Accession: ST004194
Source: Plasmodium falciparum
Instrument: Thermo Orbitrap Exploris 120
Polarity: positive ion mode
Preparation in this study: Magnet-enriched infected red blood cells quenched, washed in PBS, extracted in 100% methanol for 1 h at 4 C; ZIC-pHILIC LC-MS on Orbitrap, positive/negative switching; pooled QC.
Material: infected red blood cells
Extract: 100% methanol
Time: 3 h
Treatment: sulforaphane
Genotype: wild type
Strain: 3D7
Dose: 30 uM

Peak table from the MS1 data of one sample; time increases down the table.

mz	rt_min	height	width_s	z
581.297	7.54	7.8e5	15	1
213.095	7.54	4.8e5	8	-
276.728	7.54	4.4e5	30	-
472.176	7.54	3.8e5	29	-
227.183	7.54	3.1e5	21	-
343.307	7.54	2.4e5	7	-
435.330	7.56	2.8e5	6	-
162.149	7.57	2.1e6	36	1
186.124	7.57	7.4e5	111	-
855.478	7.57	3.2e5	6	-
241.113	7.57	2.4e5	5	-
352.165	7.59	6.6e5	12	-
972.670	7.59	4.0e5	33	-
286.176	7.59	3.5e5	15	-
679.561	7.59	2.5e5	21	-
948.374	7.60	3.6e5	30	-
477.182	7.60	3.3e5	7	-
1000.696	7.60	3.2e5	21	-
231.134	7.60	3.0e5	58	-
340.273	7.62	4.4e5	36	-
90.091	7.63	2.2e6	5	-
348.773	7.63	8.3e5	49	-
129.102	7.63	3.3e5	73	-
212.104	7.63	2.6e5	31	-
225.098	7.65	1.3e6	16	-
327.206	7.65	5.6e5	33	-
272.233	7.65	4.9e5	77	-
227.168	7.65	3.7e5	36	-
219.097	7.65	3.3e5	17	-
179.039	7.68	8.4e5	110	-
923.900	7.69	4.6e5	18	-
241.113	7.69	3.2e5	12	-
370.209	7.69	3.0e5	24	-
294.155	7.69	2.6e5	10	-
179.035	7.69	2.4e5	67	-
703.500	7.69	2.3e5	16	-
628.286	7.71	6.2e5	13	1
893.395	7.71	5.3e5	16	1
791.345	7.71	3.3e5	11	-
538.119	7.71	2.6e5	33	-
998.684	7.72	9.0e5	47	-
194.085	7.72	7.5e5	100	-
213.095	7.72	4.4e5	13	-
72.811	7.72	2.7e5	13	-
542.428	7.72	2.4e5	8	-
214.099	7.74	5.3e5	78	-
212.090	7.74	3.8e5	13	-
463.352	7.74	3.2e5	9	-
245.150	7.74	2.9e5	49	-
409.212	7.75	9.8e5	51	-
399.187	7.75	7.1e5	14	1
239.093	7.75	6.2e5	18	-
804.851	7.75	6.2e5	14	2
1026.716	7.75	5.4e5	26	-
245.186	7.75	4.8e5	58	-
239.085	7.75	4.7e5	4	-
671.795	7.75	3.8e5	7	-
239.131	7.75	3.0e5	9	-
526.874	7.75	2.8e5	78	-
768.594	7.75	2.4e5	20	-
679.550	7.77	5.9e5	20	-
212.102	7.77	5.2e5	41	-
227.183	7.77	3.5e5	15	-
956.637	7.77	2.8e5	25	-
1042.449	7.77	2.4e5	9	-
685.300	7.78	6.9e5	12	-
760.869	7.78	5.9e5	5	-
343.173	7.78	2.8e5	5	-
717.468	7.78	2.3e5	9	-
804.350	7.80	9.4e5	18	-
327.170	7.80	7.8e5	28	-
543.161	7.80	6.5e5	13	-
679.473	7.80	6.2e5	77	-
340.246	7.80	4.8e5	30	-
213.095	7.80	4.4e5	5	-
657.303	7.80	4.2e5	14	-
192.138	7.80	4.1e5	42	-
732.610	7.80	3.2e5	14	-
225.131	7.81	6.8e5	24	-
381.177	7.81	4.1e5	9	-
578.274	7.81	2.6e5	73	-
410.215	7.81	2.6e5	25	-
625.237	7.83	3.0e5	111	-
453.316	7.83	2.4e5	14	-
244.111	7.84	9.6e5	14	-
999.687	7.84	5.3e5	35	-
880.382	7.84	4.9e5	11	-
679.481	7.84	4.3e5	18	-
348.257	7.84	3.7e5	6	-
360.180	7.84	2.4e5	17	-
789.547	7.84	2.3e5	11	-
276.101	7.86	2.2e6	15	1
923.399	7.86	5.7e5	18	1
406.181	7.86	5.3e5	11	-
212.102	7.86	4.9e5	6	-
724.570	7.87	1.3e6	86	-
235.075	7.87	6.9e5	24	-
213.123	7.87	4.3e5	34	-
924.149	7.87	4.2e5	6	3
393.311	7.87	4.1e5	5	-
233.915	7.87	2.7e5	5	-
212.085	7.87	2.4e5	16	-
536.166	7.89	1.5e6	119	-
760.758	7.89	7.6e5	17	-
612.182	7.89	7.4e5	120	-
432.307	7.89	6.7e5	18	-
627.433	7.89	5.2e5	63	-
239.148	7.89	3.7e5	27	-
231.134	7.89	3.0e5	10	-
1000.696	7.89	2.8e5	14	-
511.288	7.89	2.3e5	19	-
760.538	7.90	1.2e6	7	-
239.094	7.90	1.2e6	17	-
313.071	7.90	5.2e5	10	-
212.089	7.90	5.1e5	35	-
820.847	7.90	5.0e5	19	-
340.246	7.90	4.9e5	13	-
885.409	7.90	3.4e5	11	-
680.013	7.90	3.2e5	15	-
699.257	7.90	2.6e5	15	-
88.076	7.92	8.5e5	11	-
855.726	7.92	7.3e5	4	-
212.090	7.92	5.1e5	3	-
760.201	7.92	4.8e5	11	-
227.168	7.92	3.6e5	14	-
229.182	7.92	3.2e5	33	-
383.138	7.92	3.1e5	15	-
797.843	7.92	3.1e5	7	-
187.108	7.92	2.7e5	10	-
116.071	7.92	2.5e5	33	-
302.125	7.94	5.4e5	8	-
473.174	7.94	4.6e5	14	-
213.095	7.94	4.3e5	22	-
684.882	7.94	4.1e5	13	-
1027.719	7.94	3.1e5	38	-
754.262	7.94	2.7e5	9	-
678.349	7.95	8.4e5	18	-
182.104	7.95	6.0e5	11	-
538.163	7.95	3.9e5	41	-
319.140	7.95	3.8e5	16	-
312.265	7.95	3.5e5	23	-
286.160	7.95	3.0e5	9	-
978.387	7.95	2.4e5	6	-
684.382	7.97	1.0e6	15	-
375.145	7.98	1.8e6	12	-
581.341	7.98	7.0e5	14	-
758.222	7.98	5.5e5	24	-
855.100	7.98	4.2e5	12	-
453.193	7.98	4.0e5	33	-
477.163	7.98	3.7e5	9	-
166.089	8.00	9.0e5	116	-
138.043	8.00	7.5e5	10	-
273.085	8.00	5.9e5	10	-
500.190	8.00	4.5e5	16	-
147.113	8.00	3.0e5	43	-
734.278	8.00	2.6e5	12	-
343.173	8.00	2.5e5	12	-
255.109	8.01	3.1e5	20	-
348.257	8.01	2.8e5	8	-
679.353	8.01	2.8e5	14	-
168.077	8.01	2.6e5	11	-
756.554	8.01	2.5e5	9	-
239.123	8.03	9.3e5	11	-
441.254	8.03	9.1e5	14	-
432.183	8.03	3.9e5	15	-
195.123	8.03	3.4e5	31	-
475.326	8.04	2.3e6	18	1
145.134	8.04	6.7e5	15	-
739.282	8.04	5.3e5	33	-
905.680	8.04	2.8e5	11	-
566.428	8.04	2.5e5	5	-
940.398	8.06	6.4e5	39	1
818.367	8.06	4.9e5	15	-
213.087	8.06	3.5e5	11	-
450.184	8.06	3.3e5	9	-
99.055	8.06	2.8e5	17	-
212.108	8.06	2.6e5	9	-
338.211	8.06	2.4e5	12	-
719.300	8.06	2.2e5	7	-
760.424	8.07	1.5e6	5	-
821.348	8.07	3.9e5	16	2
698.255	8.07	3.7e5	116	-
687.201	8.07	3.4e5	25	-
182.190	8.07	3.3e5	39	-
853.329	8.07	2.6e5	14	-
975.385	8.09	1.9e6	50	-
855.476	8.09	1.2e6	8	-
760.758	8.09	9.8e5	7	-
855.727	8.09	8.7e5	7	-
926.392	8.09	5.6e5	29	-
453.326	8.09	5.3e5	8	-
760.361	8.09	5.3e5	29	1
964.894	8.09	5.0e5	15	-
453.371	8.09	3.9e5	8	-
491.300	8.09	2.7e5	21	-
972.669	8.09	2.3e5	10	-
977.384	8.10	4.5e5	26	-
239.163	8.10	4.0e5	6	-
684.483	8.12	1.6e6	12	-
738.289	8.12	1.2e6	35	-
685.204	8.12	1.1e6	11	-
624.236	8.12	9.6e5	5	-
86.096	8.12	7.6e5	4	-
537.166	8.12	6.4e5	54	-
940.897	8.12	4.2e5	26	2
229.182	8.12	4.0e5	11	-
239.048	8.12	3.1e5	6	-
855.977	8.13	7.8e5	10	-
760.870	8.13	7.1e5	9	-
965.394	8.13	5.3e5	27	-
845.344	8.13	5.1e5	26	-
239.171	8.13	2.7e5	11	-
760.646	8.15	9.0e5	11	-
337.679	8.15	5.8e5	6	-
765.310	8.15	5.6e5	5	-
159.149	8.15	4.6e5	12	-
538.119	8.15	4.3e5	7	-
144.102	8.16	1.7e6	10	-
239.080	8.16	1.0e6	6	-
350.186	8.16	5.6e5	25	-
477.259	8.16	4.2e5	9	-
471.354	8.18	1.8e6	60	-
855.601	8.18	1.2e6	5	-
239.133	8.18	8.1e5	15	-
760.201	8.18	7.0e5	8	-
285.167	8.18	6.8e5	36	-
855.226	8.18	5.1e5	10	-
187.108	8.18	4.9e5	8	-
152.038	8.18	4.9e5	17	-
88.076	8.18	4.7e5	5	-
422.178	8.18	3.9e5	9	-
719.303	8.19	6.8e5	8	-
297.159	8.19	4.2e5	27	-
964.393	8.21	6.9e5	9	-
79.701	8.21	3.7e5	23	-
477.234	8.22	1.4e6	24	-
481.196	8.22	9.5e5	24	-
1033.103	8.22	6.9e5	22	3
242.099	8.22	5.8e5	21	-
900.401	8.22	4.9e5	6	-
342.054	8.22	4.8e5	14	-
715.805	8.22	4.7e5	12	-
119.302	8.22	3.9e5	22	-
199.180	8.22	3.6e5	6	-
965.895	8.22	3.5e5	13	-
242.157	8.22	3.0e5	5	-
285.120	8.22	2.6e5	7	-
80.037	8.22	2.4e5	10	-
835.854	8.24	1.8e6	20	-
846.398	8.24	1.8e6	15	1
780.850	8.24	1.1e6	14	2
477.240	8.25	9.2e5	22	-
855.350	8.25	8.4e5	11	-
237.091	8.25	8.1e5	23	-
584.438	8.25	6.6e5	15	-
466.278	8.25	6.0e5	22	-
81.977	8.25	4.7e5	25	-
99.091	8.25	4.3e5	16	-
203.086	8.27	1.8e6	26	-
131.118	8.27	1.0e6	6	-
239.157	8.27	7.4e5	8	-
369.216	8.27	3.7e5	6	-
760.535	8.29	1.7e6	11	-
79.590	8.29	7.8e5	23	-
472.357	8.29	6.4e5	26	-
239.047	8.29	5.0e5	14	-
206.127	8.29	4.0e5	11	-
239.128	8.30	1.7e6	7	-
203.081	8.30	1.2e6	13	-
239.065	8.30	1.1e6	15	-
481.206	8.30	1.0e6	26	-
239.075	8.30	1.0e6	15	-
239.148	8.30	9.3e5	15	-
1032.768	8.30	8.6e5	7	-
105.934	8.30	7.2e5	23	-
957.401	8.30	4.3e5	20	-
99.092	8.30	4.0e5	21	-
811.607	8.30	2.6e5	12	-
221.096	8.32	6.0e5	16	-
213.094	8.32	4.8e5	14	-
477.175	8.33	1.4e6	20	-
855.225	8.33	7.3e5	4	-
76.076	8.33	5.9e5	16	-
465.274	8.35	1.8e6	26	-
760.200	8.35	7.3e5	9	-
821.349	8.35	6.0e5	8	-
243.106	8.35	5.9e5	20	-
719.305	8.35	5.5e5	5	-
328.190	8.36	1.3e6	55	-
480.213	8.36	1.0e6	21	-
272.106	8.36	5.3e5	22	-
348.773	8.36	3.1e5	8	-
753.260	8.38	5.4e5	20	-
855.852	8.38	5.3e5	11	-
292.133	8.38	4.3e5	14	-
425.207	8.38	2.9e5	16	-
927.394	8.38	2.9e5	11	-
239.083	8.39	1.4e6	11	-
239.130	8.39	1.4e6	15	-
239.141	8.39	1.0e6	7	-
128.071	8.39	4.9e5	3	-
734.278	8.39	4.5e5	10	-
239.036	8.41	6.4e5	17	-
684.382	8.41	6.4e5	7	-
239.150	8.41	5.8e5	12	-
422.178	8.41	4.2e5	6	-
239.013	8.41	4.2e5	4	-
737.342	8.41	3.7e5	10	-
207.124	8.41	3.2e5	44	-
186.112	8.41	3.1e5	11	-
124.087	8.41	2.5e5	89	-
239.144	8.42	9.1e5	22	-
939.896	8.42	7.7e5	33	1
265.067	8.42	4.3e5	13	-
229.182	8.42	4.3e5	11	-
625.237	8.42	4.2e5	20	-
820.848	8.42	4.1e5	12	-
212.087	8.42	4.0e5	16	-
499.244	8.44	1.9e6	11	1
684.482	8.44	1.1e6	17	-
689.296	8.44	6.9e5	19	-
855.727	8.44	5.1e5	14	-
538.119	8.44	4.6e5	5	-
80.037	8.44	3.7e5	10	-
964.422	8.44	3.1e5	6	-
684.582	8.45	1.0e6	5	-
350.186	8.45	4.7e5	15	-
477.253	8.45	4.4e5	7	-
432.183	8.45	4.2e5	5	-
818.367	8.45	4.1e5	9	-
845.845	8.45	2.4e5	5	-
248.149	8.47	1.3e6	12	-
356.185	8.47	5.1e5	10	-
145.134	8.47	3.4e5	162	-
739.283	8.48	4.3e5	13	-
787.844	8.48	3.7e5	7	-
522.782	8.48	2.8e5	10	-
499.187	8.50	2.1e6	13	1
760.424	8.50	1.4e6	13	-
976.388	8.50	9.7e5	48	1
760.313	8.50	9.1e5	13	-
413.288	8.50	8.9e5	36	-
400.175	8.50	8.1e5	10	-
526.874	8.50	5.6e5	8	-
454.848	8.50	4.1e5	13	-
760.981	8.50	3.6e5	16	-
307.212	8.50	3.4e5	14	-
558.234	8.50	3.3e5	11	-
259.165	8.50	2.6e5	40	-
342.169	8.51	2.0e6	16	-
515.161	8.51	7.1e5	67	-
501.114	8.51	3.9e5	10	-
331.254	8.51	3.0e5	7	-
162.076	8.53	9.4e5	14	-
222.112	8.53	6.9e5	39	-
614.421	8.53	6.0e5	27	-
340.245	8.53	5.6e5	11	-
327.206	8.53	5.4e5	10	-
327.170	8.53	5.4e5	15	-
237.196	8.53	3.7e5	18	-
360.180	8.53	3.7e5	10	-
690.290	8.53	3.7e5	7	-
279.093	8.53	3.1e5	10	-
726.576	8.53	2.7e5	8	-
455.217	8.53	2.7e5	10	-
238.099	8.53	2.3e5	8	-
166.089	8.54	9.6e5	19	-
511.761	8.54	8.5e5	16	2
212.088	8.54	6.7e5	7	-
556.264	8.54	4.1e5	11	-
227.168	8.54	3.6e5	9	-
684.281	8.54	3.2e5	5	-
257.150	8.54	2.6e5	34	-
507.187	8.54	2.5e5	4	-
622.287	8.56	1.4e6	10	1
760.645	8.56	8.9e5	12	-
948.373	8.56	3.6e5	7	-
463.218	8.56	3.2e5	12	-
740.522	8.56	2.2e5	8	-
261.088	8.57	2.3e6	19	1
230.248	8.57	2.1e6	33	-
75.613	8.57	1.4e6	163	-
710.275	8.57	8.3e5	8	1
684.683	8.57	5.9e5	14	-
536.250	8.57	3.7e5	12	-
276.728	8.57	3.6e5	41	-
843.731	8.57	3.0e5	39	-
768.554	8.57	2.9e5	77	-
285.743	8.57	2.7e5	11	-
802.688	8.57	2.4e5	23	-
570.423	8.57	2.3e5	13	-
341.764	8.59	1.2e6	35	-
318.166	8.59	1.1e6	14	1
277.062	8.59	8.6e5	15	-
213.095	8.59	8.5e5	26	-
118.089	8.59	6.6e5	6	-
472.176	8.59	5.6e5	10	-
855.099	8.59	4.3e5	12	-
340.270	8.59	3.7e5	19	-
679.542	8.59	3.7e5	19	-
